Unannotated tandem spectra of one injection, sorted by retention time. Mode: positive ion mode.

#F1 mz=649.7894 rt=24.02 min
[263.2280,4];[313.2791,43];[589.3757,6];[591.3871,14];[593.4608,10];[614.7979,91];
[631.5959,100];[632.5768,78];[633.3992,9];[640.9127,5]

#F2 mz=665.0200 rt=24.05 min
[344.7803,62];[552.3230,11];[607.3468,14];[608.3775,100];[609.3832,4];[629.5487,61];
[646.5677,44];[647.5048,45]

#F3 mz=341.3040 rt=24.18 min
[81.1137,32];[83.0875,16];[95.1017,45];[97.1277,38];[109.0926,35];[111.0979,20];
[123.1266,25];[137.0849,23];[267.2468,58];[285.2756,100]

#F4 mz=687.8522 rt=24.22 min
[163.0365,29];[245.0939,34];[249.0909,30];[301.7381,31];[331.1313,100];[387.1906,38];
[401.2100,74];[520.1384,33];[550.8932,37];[669.4416,71]

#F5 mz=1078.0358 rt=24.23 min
[120.9657,43];[242.9085,22];[321.0607,22];[439.4619,23];[465.4867,30];[509.7654,26];
[635.5433,37];[732.4851,27];[733.5129,100];[1024.4473,23]

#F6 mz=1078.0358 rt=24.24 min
[465.4531,15];[466.4974,15];[635.5349,17];[709.3893,12];[731.4539,12];[732.5492,43];
[733.4675,100];[734.4982,11];[1060.0996,10];[1060.7820,8]

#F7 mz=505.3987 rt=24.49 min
[253.1233,52];[343.1925,15];[420.3022,18];[445.0230,19];[446.1093,18];[447.2819,28];
[487.5626,70];[488.4490,100];[496.7844,33];[497.4393,56]

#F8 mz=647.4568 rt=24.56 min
[147.1173,2];[189.1643,2];[347.1781,8];[385.2306,3];[403.2411,2];[441.2931,21];
[442.2961,6];[591.3978,5];[592.4015,2];[647.4600,100]

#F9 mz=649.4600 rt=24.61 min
[347.1772,4];[348.1804,5];[386.2325,2];[404.2434,2];[441.2921,7];[442.2950,18];
[443.2985,5];[592.3997,6];[593.4029,3];[649.4658,100]

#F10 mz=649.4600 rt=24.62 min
[347.3131,4];[348.3280,4];[385.3538,7];[386.3622,9];[441.3920,50];[442.3630,100];
[443.3506,10];[591.6578,6];[592.5082,39];[593.4601,6]

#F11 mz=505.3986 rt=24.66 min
[253.1242,31];[283.1482,18];[445.1821,39];[446.4933,37];[469.3759,18];[470.2893,17];
[487.4405,87];[488.3294,75];[496.8380,100];[497.4464,46]

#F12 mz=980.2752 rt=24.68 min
[147.0655,26];[149.0448,53];[221.0841,91];[225.0428,36];[281.0508,100];[299.0615,47];
[341.0173,89];[355.0697,69];[359.0281,44];[415.0366,43]

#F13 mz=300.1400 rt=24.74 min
[111.0547,21];[241.1857,88];[241.8054,11];[242.8573,17];[245.0415,53];[268.1453,17];
[282.3281,72];[283.2014,100]

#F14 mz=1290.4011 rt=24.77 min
[884.6815,41];[1128.3132,48];[1176.0753,34];[1206.9348,76];[1232.7476,100];[1233.7953,45];
[1237.7799,54];[1253.6344,36];[1255.0587,40];[1274.1376,41]

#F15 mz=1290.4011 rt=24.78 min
[1110.7183,53];[1205.1317,46];[1210.0156,58];[1214.3525,71];[1218.9028,88];[1229.6432,48];
[1232.5823,100];[1253.8414,67];[1271.8411,56];[1273.0878,80]

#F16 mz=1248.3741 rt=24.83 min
[223.0609,8];[237.0791,100];[238.0793,21];[405.7309,7];[547.9928,7];[566.7350,6];
[568.0353,6];[576.2994,6];[741.0695,7];[1111.0117,7]

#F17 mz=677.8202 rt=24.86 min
[341.3513,57];[342.3671,3];[641.8596,3];[642.8467,100];[659.6375,25];[660.8016,30];
[661.6530,16]

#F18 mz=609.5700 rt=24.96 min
[267.3272,100];[268.3140,88];[269.2879,7];[323.3607,5];[324.3682,6];[325.3622,5];
[326.3484,5]

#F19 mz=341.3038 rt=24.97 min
[81.0993,26];[95.0923,43];[97.0994,36];[109.0811,31];[111.1230,21];[123.0913,25];
[137.1093,15];[249.2616,14];[267.2346,50];[285.2338,100]

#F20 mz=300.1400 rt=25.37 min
[168.0879,7];[175.2174,9];[211.2563,11];[214.9293,7];[220.9987,7];[239.1118,21];
[240.1790,6];[241.7597,16];[243.1820,11];[283.2516,100]

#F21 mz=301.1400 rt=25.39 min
[301.0601,1];[301.0746,1];[301.1453,100];[301.2003,1];[301.2339,1];[301.2483,1]

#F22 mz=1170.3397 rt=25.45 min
[769.9474,45];[784.6654,61];[985.2310,100];[1026.2042,93];[1027.2926,41];[1111.0623,34];
[1115.2202,40];[1134.8881,40];[1152.8645,39];[1154.1654,48]

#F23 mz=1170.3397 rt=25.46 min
[520.4645,41];[840.3398,96];[891.5828,43];[1064.0111,44];[1097.0162,76];[1113.9711,100];
[1117.1923,67];[1133.0895,58];[1151.7726,79];[1152.8583,52]

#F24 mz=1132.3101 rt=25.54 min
[343.0053,31];[355.0186,74];[356.1387,64];[357.0844,76];[358.1193,42];[429.1103,80];
[430.1215,82];[431.0742,100];[432.1847,49];[1115.2566,69]

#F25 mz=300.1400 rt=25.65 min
[171.1977,13];[177.9630,15];[179.0811,15];[232.2141,13];[241.1051,17];[256.8018,26];
[258.1321,20];[259.0852,30];[282.1529,67];[283.0179,100]

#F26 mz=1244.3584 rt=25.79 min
[819.4890,31];[946.7197,26];[1173.0680,26];[1187.8995,45];[1195.5117,33];[1212.6493,14];
[1227.1251,20];[1227.9025,17];[1236.1456,100]

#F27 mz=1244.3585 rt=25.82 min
[758.3701,16];[1068.5459,9];[1111.5410,14];[1168.0824,6];[1186.1532,10];[1188.7771,11];
[1191.7297,5];[1210.1100,5];[1225.9214,100];[1226.8186,71]

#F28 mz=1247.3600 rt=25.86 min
[1114.6115,50];[1161.9182,92];[1186.3984,100];[1189.5084,93];[1206.7157,90];[1209.1716,74];
[1217.8022,51];[1229.0369,65];[1230.3430,58];[1237.9711,52]

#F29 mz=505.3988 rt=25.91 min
[253.0440,100];[269.0224,32];[281.1028,47];[417.0998,33];[445.3176,32];[447.1844,33];
[449.3397,33];[487.4927,95];[488.3731,58];[497.0116,75]

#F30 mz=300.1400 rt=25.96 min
[168.1549,18];[191.1218,13];[226.2856,8];[240.2224,15];[241.2008,17];[241.8024,10];
[245.1805,100];[256.8648,18];[282.2447,38];[283.1818,69]

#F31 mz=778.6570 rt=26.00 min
[731.6058,6];[743.6000,100];[760.6857,17];[761.5947,35];[762.4359,4]

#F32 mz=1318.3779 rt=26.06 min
[678.3409,37];[1127.8031,34];[1260.9187,50];[1262.0085,54];[1269.7068,29];[1274.8761,29];
[1280.1393,61];[1300.9984,100];[1301.7240,80];[1302.3490,33]

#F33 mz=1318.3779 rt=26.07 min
[677.5223,32];[977.0427,35];[1007.8583,50];[1011.8716,30];[1039.8257,31];[1079.7615,30];
[1262.2859,35];[1270.0454,100];[1285.8147,28];[1300.8403,60]

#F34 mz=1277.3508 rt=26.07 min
[147.0656,30];[149.0446,53];[221.0838,97];[225.0425,47];[281.0507,100];[285.0093,31];
[299.0617,42];[341.0170,59];[355.0702,65];[359.0287,33]

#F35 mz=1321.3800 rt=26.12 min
[678.3029,48];[1070.6687,17];[1187.4739,25];[1236.7294,22];[1261.2186,24];[1285.4834,16];
[1301.6388,30];[1303.1521,100];[1303.7809,40];[1312.8889,31]

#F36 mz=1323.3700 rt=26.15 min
[801.2659,43];[926.7785,40];[1023.3666,40];[1066.6403,39];[1265.2585,89];[1269.0342,49];
[1270.2018,36];[1277.3799,52];[1304.9390,81];[1306.1714,100]

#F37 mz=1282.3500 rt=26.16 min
[355.0541,74];[356.0206,73];[357.0576,95];[358.0465,47];[428.9969,54];[430.0702,60];
[431.0661,100];[505.0786,45];[507.0927,49];[1265.2441,46]

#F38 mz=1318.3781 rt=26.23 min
[393.1699,28];[678.3848,62];[713.3849,41];[1021.3576,28];[1226.6288,29];[1230.1208,28];
[1235.3093,28];[1277.5352,42];[1301.0231,100];[1301.9630,68]

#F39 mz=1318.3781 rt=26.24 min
[678.5382,43];[984.4312,32];[1011.7092,17];[1019.3096,23];[1259.9355,41];[1262.8132,20];
[1278.0642,21];[1281.9691,16];[1286.3982,18];[1300.0457,100]

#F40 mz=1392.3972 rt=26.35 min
[1308.1846,21];[1328.1350,30];[1333.6514,18];[1347.8392,30];[1355.1479,27];[1357.1947,21];
[1374.0017,31];[1375.0555,93];[1376.2229,100];[1383.2366,20]

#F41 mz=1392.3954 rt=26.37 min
[1067.8813,19];[1277.2084,45];[1296.9360,38];[1327.4393,52];[1333.9633,44];[1359.6936,82];
[1373.7312,30];[1375.3718,100];[1376.1505,13]

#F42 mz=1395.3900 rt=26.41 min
[831.9957,24];[1001.3279,39];[1142.0607,26];[1265.1292,30];[1335.0018,66];[1356.9824,71];
[1358.0448,22];[1359.8676,60];[1376.8610,100];[1377.9111,78]

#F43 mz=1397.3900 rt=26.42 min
[1032.5375,35];[1141.2482,100];[1142.7551,59];[1281.7540,46];[1339.3623,47];[1353.0741,98];
[1360.3734,57];[1378.7334,46];[1380.0516,46];[1387.9973,51]

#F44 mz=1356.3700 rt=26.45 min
[340.9492,48];[355.0037,77];[356.0399,61];[356.9570,69];[428.9689,42];[430.0421,59];
[431.0928,100];[432.0962,85];[433.0577,45];[505.0902,33]

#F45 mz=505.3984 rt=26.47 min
[252.9855,41];[281.0990,34];[283.0598,52];[417.0731,17];[445.3864,15];[447.0643,24];
[487.3491,30];[488.3770,57];[497.2248,45];[505.3915,100]

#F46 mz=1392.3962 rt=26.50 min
[1187.0760,46];[1251.5190,51];[1278.7168,33];[1308.6021,46];[1329.7080,63];[1343.3442,51];
[1345.9811,39];[1357.0234,49];[1376.0189,79];[1377.1207,100]

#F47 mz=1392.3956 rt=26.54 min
[1277.8094,14];[1298.0903,13];[1308.7063,17];[1314.1229,17];[1328.1256,13];[1332.6500,23];
[1347.6630,17];[1357.8141,41];[1374.9504,100];[1376.0709,72]

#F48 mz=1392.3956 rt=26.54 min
[800.7236,21];[834.6868,15];[1043.7379,17];[1107.7428,15];[1297.0768,15];[1327.8080,16];
[1344.5088,19];[1356.6621,23];[1373.7463,86];[1374.9062,100]

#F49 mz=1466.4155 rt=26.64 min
[380.2514,84];[1250.7590,25];[1396.3187,36];[1404.8010,50];[1405.7804,23];[1408.4349,54];
[1448.8733,100]

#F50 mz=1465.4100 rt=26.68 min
[1279.4431,37];[1325.9987,61];[1375.2031,36];[1408.3914,64];[1416.4583,60];[1429.3137,71];
[1430.4071,41];[1447.1888,100];[1448.0828,56];[1449.1957,37]

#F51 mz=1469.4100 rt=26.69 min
[951.3763,32];[1214.0533,51];[1240.7909,14];[1408.7568,100];[1412.4617,58];[1414.8661,33];
[1417.1188,29];[1422.8998,46];[1450.1469,45];[1450.9219,17]

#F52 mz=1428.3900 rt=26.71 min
[341.0199,29];[355.0919,86];[356.1600,63];[357.0813,42];[429.0659,100];[430.0490,87];
[431.0776,78];[503.1686,42];[504.0837,43];[505.2368,45]

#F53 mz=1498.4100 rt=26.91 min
[325.0200,15];[326.9408,9];[340.9984,26];[355.0212,80];[369.0659,11];[415.0223,9];
[429.0126,100];[503.0659,65];[1481.1567,6];[1498.4006,6]

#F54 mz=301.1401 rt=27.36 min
[110.0677,1];[191.1070,1];[212.1514,1];[240.2579,13];[245.0866,2];[255.0471,2];
[259.2811,1];[262.9703,1];[283.2216,1];[301.1374,100]

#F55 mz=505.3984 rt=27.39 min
[253.0974,100];[269.0875,20];[282.1028,18];[283.0887,23];[387.2017,16];[445.4046,29];
[447.1707,28];[487.3049,77];[488.3391,57];[496.9642,52]

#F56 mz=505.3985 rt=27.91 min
[253.1387,20];[269.0326,8];[387.0647,9];[421.0694,11];[448.4465,11];[463.0692,9];
[487.4261,52];[488.3020,59];[497.1497,43];[505.4059,100]

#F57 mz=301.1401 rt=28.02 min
[175.2111,11];[189.2177,46];[205.2417,11];[214.1782,8];[219.1046,7];[240.2272,100];
[245.0494,25];[257.2193,17];[267.1915,6];[283.3391,33]

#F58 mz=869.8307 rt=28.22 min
[95.0852,6];[97.1009,3];[109.1009,4];[251.2368,4];[253.2524,4];[582.5500,100];
[583.5540,11];[584.5649,38];[585.5674,4]

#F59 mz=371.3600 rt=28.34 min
[162.1508,42];[204.1827,42];[216.1998,41];[244.1970,100];[245.2056,46];[258.2269,61];
[259.2292,55];[260.2458,60];[274.2977,45];[288.2795,56]

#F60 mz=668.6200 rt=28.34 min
[283.3217,6];[311.2873,9];[369.3255,41];[370.3735,100];[371.3036,73];[610.3604,4];
[650.7415,15];[651.6470,16]

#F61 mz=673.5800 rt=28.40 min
[135.1167,4];[147.1169,5];[161.1322,7];[303.2291,100];[304.2327,82];[305.2353,12];
[369.3514,10];[370.3546,18];[371.3575,5];[673.5800,81]

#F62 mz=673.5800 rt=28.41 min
[303.2016,100];[304.1900,91];[305.1676,15];[370.3380,4]

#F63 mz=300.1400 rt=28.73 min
[100.0964,18];[112.0809,49];[135.1634,18];[168.2201,15];[243.0155,17];[245.0372,50];
[258.2030,43];[271.9967,18];[282.1987,100];[283.2488,90]

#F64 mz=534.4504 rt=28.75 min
[417.1254,7];[449.1060,8];[474.0493,10];[475.1480,17];[476.2767,22];[477.1736,12];
[516.3464,31];[517.3629,40];[525.4996,9];[534.4520,100]

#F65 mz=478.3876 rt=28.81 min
[411.3693,15];[418.3658,39];[419.2864,36];[420.4156,46];[433.2336,17];[436.2936,13];
[442.7097,16];[447.3283,50];[460.3509,100];[461.2425,78]

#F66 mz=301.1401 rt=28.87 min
[301.1451,100];[301.1847,1];[301.2003,1];[301.2338,1]

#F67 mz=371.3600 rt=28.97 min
[162.1832,41];[204.1981,44];[216.1841,51];[243.2165,52];[244.2293,100];[258.2475,74];
[259.2657,57];[260.2619,68];[274.3099,53];[288.2777,49]

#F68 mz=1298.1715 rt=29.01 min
[674.4716,10];[1046.4822,6];[1213.9136,6];[1249.9429,11];[1252.9983,8];[1263.9651,8];
[1269.0265,6];[1280.0007,100];[1281.0778,17];[1281.9656,14]

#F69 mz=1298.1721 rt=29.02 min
[232.9045,69];[322.2019,70];[362.1777,67];[444.0992,74];[1072.0518,100];[1081.1458,76];
[1280.9653,99]

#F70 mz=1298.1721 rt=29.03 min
[1045.8293,19];[1213.3030,10];[1234.2874,10];[1240.2634,16];[1249.0588,20];[1278.9358,100];
[1279.9897,41];[1280.9794,45];[1282.0166,30];[1282.9919,11]

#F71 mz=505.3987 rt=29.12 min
[253.0668,22];[385.0624,14];[445.3226,14];[447.1008,39];[448.2740,13];[470.4362,16];
[487.3372,71];[488.3123,100];[496.7818,44];[497.4095,24]

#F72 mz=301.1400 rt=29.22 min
[240.2859,100];[241.2389,5];[243.1642,6];[245.1378,22];[283.2695,16]

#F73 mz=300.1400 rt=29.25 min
[162.9214,19];[168.1220,20];[200.2286,20];[207.1691,17];[240.0511,100];[245.1136,87];
[257.1266,18];[268.3101,39];[282.0420,50];[283.1470,93]

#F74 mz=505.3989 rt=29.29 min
[252.9975,21];[387.2816,34];[420.9898,21];[445.2769,53];[447.1667,100];[448.2432,24];
[487.4387,99];[488.3680,89];[496.7878,39];[497.4482,73]

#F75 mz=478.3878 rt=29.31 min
[393.4352,19];[418.3462,15];[419.2306,54];[420.1911,26];[420.9911,39];[442.3089,16];
[447.3436,60];[460.3176,100];[461.2745,78];[462.2301,18]

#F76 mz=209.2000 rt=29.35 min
[100.1132,8];[139.0349,20];[149.0288,100];[152.0782,4];[167.0638,45];[182.1632,31];
[191.0293,94]

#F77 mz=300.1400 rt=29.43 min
[144.9755,44];[168.0050,11];[171.1300,21];[190.1653,22];[226.2881,11];[240.1158,65];
[245.0212,20];[266.2301,13];[282.3401,46];[283.2567,100]

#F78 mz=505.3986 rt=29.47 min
[445.4413,13];[447.4523,34];[463.2046,9];[464.1138,10];[469.8863,13];[487.3287,28];
[488.2596,46];[488.8637,10];[496.9822,33];[505.3948,100]

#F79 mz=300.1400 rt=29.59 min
[95.1134,13];[135.9203,20];[170.1102,15];[240.2395,35];[245.2090,58];[247.2416,8];
[254.1636,59];[264.0725,15];[265.1863,21];[282.1705,100]

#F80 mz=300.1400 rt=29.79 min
[183.9041,9];[200.1382,12];[232.1194,8];[240.2856,11];[245.2383,38];[253.2206,10];
[254.2511,10];[272.2737,15];[282.3064,100];[283.2909,21]

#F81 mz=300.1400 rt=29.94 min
[157.1990,46];[171.0341,32];[214.8607,23];[240.0653,59];[241.0073,33];[242.8871,86];
[245.0258,68];[254.2639,25];[283.2565,100];[283.8705,27]

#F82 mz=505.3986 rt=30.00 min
[381.4222,14];[387.1705,47];[445.2675,62];[446.2909,23];[447.1216,49];[462.2962,16];
[487.2538,100];[488.3282,83];[496.7789,69];[497.4018,38]

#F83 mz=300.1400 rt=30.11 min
[102.1221,14];[108.0957,13];[153.1755,58];[167.0462,13];[208.2211,19];[240.0225,22];
[241.1451,16];[245.1824,25];[282.0902,79];[283.2562,100]

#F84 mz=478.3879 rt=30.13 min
[418.3235,49];[419.1669,35];[420.0604,53];[420.9456,41];[433.3182,21];[443.2794,32];
[447.2887,57];[460.2240,86];[461.2247,100];[478.3916,95]

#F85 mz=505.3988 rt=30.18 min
[386.9405,20];[388.9832,24];[420.8390,27];[445.2226,74];[447.1929,71];[469.2775,26];
[487.3814,95];[488.3261,100];[496.8401,66];[497.4719,55]

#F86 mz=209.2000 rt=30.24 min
[139.0914,23];[149.0232,100];[152.1876,5];[153.0876,3];[166.9728,57];[191.1232,79]

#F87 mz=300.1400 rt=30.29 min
[168.0594,43];[169.0491,29];[206.1003,49];[240.2430,53];[242.0146,29];[245.1355,86];
[258.9992,25];[269.2787,35];[282.2262,54];[283.0294,100]

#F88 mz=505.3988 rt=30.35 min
[420.9700,35];[445.1400,39];[446.2365,37];[447.1613,40];[448.0598,27];[487.4022,44];
[488.4745,82];[496.8954,100];[497.5906,23];[499.8035,29]

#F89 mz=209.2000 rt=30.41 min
[139.1738,27];[148.9916,100];[153.1731,5];[167.0171,48];[182.1978,31];[190.9914,71]

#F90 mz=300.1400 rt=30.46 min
[151.1992,3];[171.1232,10];[198.2304,14];[205.7875,11];[240.1129,66];[245.2334,28];
[282.2543,51];[283.3192,100];[285.0812,12]

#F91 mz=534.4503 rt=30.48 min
[186.1093,33];[377.2299,17];[453.0827,13];[474.2422,22];[475.1827,41];[476.2405,38];
[477.1240,25];[516.2800,60];[517.3188,100];[525.4388,14]

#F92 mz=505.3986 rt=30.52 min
[323.2232,16];[387.1580,19];[420.9213,16];[445.2012,35];[446.3860,22];[447.1809,57];
[459.4023,17];[487.2918,53];[488.2696,100];[497.0315,73]

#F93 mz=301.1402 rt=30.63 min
[240.2282,100];[241.1982,4];[243.0033,13];[245.1357,24];[283.3530,8]

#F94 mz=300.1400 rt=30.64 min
[111.0794,42];[177.1076,23];[190.1101,74];[240.0360,99];[240.9240,24];[245.1685,100];
[253.3120,26];[272.1886,75];[283.1018,86];[285.1833,23]

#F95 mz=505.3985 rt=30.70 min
[252.9218,21];[387.2051,30];[389.1450,18];[420.0937,18];[445.2587,34];[446.1489,28];
[447.2949,69];[487.4135,85];[488.3990,100];[496.9991,50]

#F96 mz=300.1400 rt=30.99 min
[95.0571,19];[97.0715,17];[226.2017,95];[239.7486,100];[241.8863,15];[243.0115,31];
[245.3062,94];[257.0778,42];[282.0998,84];[283.1943,95]

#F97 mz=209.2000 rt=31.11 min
[139.0905,24];[149.0206,100];[153.1284,5];[167.1384,46];[182.2145,27];[191.0485,78]

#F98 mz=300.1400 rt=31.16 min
[239.2088,8];[240.0291,35];[240.7677,20];[242.2852,10];[245.1407,70];[249.2274,12];
[256.1680,15];[259.1884,7];[282.2124,100];[283.3112,57]

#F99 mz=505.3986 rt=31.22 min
[253.0214,30];[387.0957,24];[419.8842,35];[445.2444,33];[446.0689,27];[447.1959,73];
[469.2376,28];[487.2157,95];[488.2467,94];[496.7610,100]

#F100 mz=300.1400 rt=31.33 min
[161.0912,8];[171.1187,8];[177.9590,3];[240.2735,4];[241.0591,7];[245.2656,16];
[254.3010,30];[257.1871,5];[259.0413,20];[300.1424,100]

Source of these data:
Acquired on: LTQ Velos ETD
Method: lipidomics LC-MS/MS positive mode
Run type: pooled QC
Title: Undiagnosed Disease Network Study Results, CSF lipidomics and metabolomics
